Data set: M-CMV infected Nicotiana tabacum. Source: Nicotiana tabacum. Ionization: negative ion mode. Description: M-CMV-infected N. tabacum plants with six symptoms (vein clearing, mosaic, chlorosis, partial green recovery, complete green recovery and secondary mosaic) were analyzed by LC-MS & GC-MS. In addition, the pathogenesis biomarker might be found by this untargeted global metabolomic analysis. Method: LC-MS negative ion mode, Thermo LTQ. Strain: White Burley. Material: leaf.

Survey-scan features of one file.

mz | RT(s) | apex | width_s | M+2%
538.4 | 115 | 1.3e3 | 3 | -
274.2 | 115 | 1.1e3 | 2 | -
458.3 | 115 | 9.0e2 | 3 | -
537.5 | 115 | 8.7e2 | 3 | -
552.3 | 115 | 8.6e2 | 3 | -
216.1 | 115 | 8.5e2 | 2 | -
307.2 | 116 | 4.6e3 | 2 | -
233.0 | 116 | 1.4e3 | 3 | -
265.2 | 116 | 1.1e3 | 2 | -
235.0 | 116 | 1.1e3 | 2 | -
261.2 | 116 | 9.8e2 | 2 | -
270.2 | 117 | 2.7e3 | 2 | -
236.0 | 117 | 2.2e3 | 2 | -
358.2 | 117 | 1.3e3 | 3 | -
369.2 | 117 | 1.2e3 | 5 | -
248.1 | 117 | 1.1e3 | 4 | -
247.1 | 117 | 9.8e2 | 3 | -
457.3 | 117 | 7.6e2 | 3 | -
353.1 | 117 | 5.5e3 | 2 | -
398.8 | 117 | 3.2e3 | 2 | -
222.1 | 117 | 3.0e3 | 3 | -
551.3 | 117 | 2.2e3 | 2 | -
86.2 | 117 | 2.0e3 | 6 | -
245.0 | 117 | 1.5e3 | 5 | -
258.2 | 117 | 1.5e3 | 5 | -
224.0 | 117 | 7.4e2 | 3 | -
208.1 | 118 | 1.9e3 | 2 | -
917.6 | 118 | 7.7e2 | 2 | -
375.1 | 118 | 8.0e2 | 4 | -
265.2 | 119 | 3.6e3 | 3 | -
500.1 | 119 | 8.6e2 | 3 | -
515.2 | 119 | 2.3e3 | 2 | -
335.2 | 119 | 1.9e3 | 2 | -
424.1 | 119 | 1.1e3 | 3 | -
419.3 | 119 | 7.3e2 | 4 | -
327.2 | 120 | 4.2e3 | 2 | 23
331.1 | 120 | 1.9e3 | 2 | -
266.2 | 120 | 1.8e3 | 3 | -
263.1 | 120 | 8.2e2 | 3 | -
431.3 | 121 | 2.0e3 | 2 | -
278.2 | 121 | 1.7e3 | 2 | -
425.2 | 121 | 7.1e2 | 5 | -
222.7 | 121 | 3.1e3 | 10 | -
481.2 | 121 | 1.8e3 | 2 | -
401.1 | 121 | 1.2e3 | 2 | -
506.3 | 121 | 1.1e3 | 3 | -
579.4 | 121 | 6.9e2 | 3 | -
241.1 | 122 | 3.3e3 | 2 | -
324.3 | 122 | 7.7e2 | 4 | -
499.0 | 122 | 7.6e2 | 2 | -
436.2 | 122 | 3.5e3 | 2 | 10
592.3 | 122 | 1.4e3 | 4 | -
295.2 | 122 | 1.1e3 | 2 | -
359.2 | 122 | 1.0e3 | 3 | -
244.7 | 122 | 9.4e2 | 3 | -
275.1 | 122 | 9.3e2 | 2 | -
547.1 | 122 | 7.5e2 | 2 | -
315.4 | 122 | 6.7e2 | 7 | -
345.2 | 122 | 2.0e3 | 2 | -
403.2 | 122 | 1.8e3 | 4 | -
251.2 | 122 | 1.4e3 | 5 | -
445.3 | 122 | 1.1e3 | 3 | -
511.2 | 122 | 7.3e2 | 4 | -
250.9 | 123 | 2.1e3 | 10 | -
288.1 | 123 | 9.3e2 | 3 | -
504.2 | 124 | 4.0e3 | 2 | -
410.0 | 124 | 1.8e3 | 2 | -
489.1 | 124 | 1.7e3 | 5 | -
407.2 | 124 | 1.4e3 | 5 | -
476.2 | 124 | 9.8e2 | 1 | -
319.4 | 124 | 8.7e2 | 3 | -
286.3 | 124 | 7.6e2 | 4 | -
453.8 | 124 | 5.5e3 | 1 | 11
382.3 | 124 | 2.4e3 | 2 | -
769.2 | 124 | 1.4e3 | 3 | -
488.8 | 124 | 1.2e3 | 5 | -
407.4 | 124 | 7.6e2 | 2 | -
353.1 | 125 | 2.8e3 | 2 | -
156.1 | 125 | 1.3e3 | 2 | -
499.3 | 125 | 1.1e3 | 4 | -
287.1 | 125 | 6.8e2 | 6 | -
411.1 | 125 | 1.3e3 | 4 | -
449.5 | 125 | 8.0e2 | 3 | -
317.6 | 126 | 7.1e2 | 6 | -
132.2 | 126 | 5.7e3 | 9 | -
338.2 | 126 | 1.1e3 | 2 | -
366.9 | 126 | 9.5e2 | 3 | -
543.4 | 126 | 8.6e2 | 2 | -
289.2 | 127 | 2.6e3 | 2 | -
544.1 | 127 | 2.2e3 | 2 | -
386.1 | 127 | 8.5e2 | 3 | -
359.2 | 127 | 8.0e2 | 4 | -
592.2 | 127 | 5.2e3 | 3 | 11
295.6 | 127 | 3.0e3 | 1 | -
182.0 | 127 | 2.8e3 | 2 | -
337.1 | 127 | 1.9e3 | 2 | -
315.2 | 127 | 1.1e3 | 3 | -
688.3 | 127 | 8.7e2 | 3 | -
192.2 | 128 | 1.4e3 | 8 | -
460.2 | 128 | 7.4e2 | 4 | -
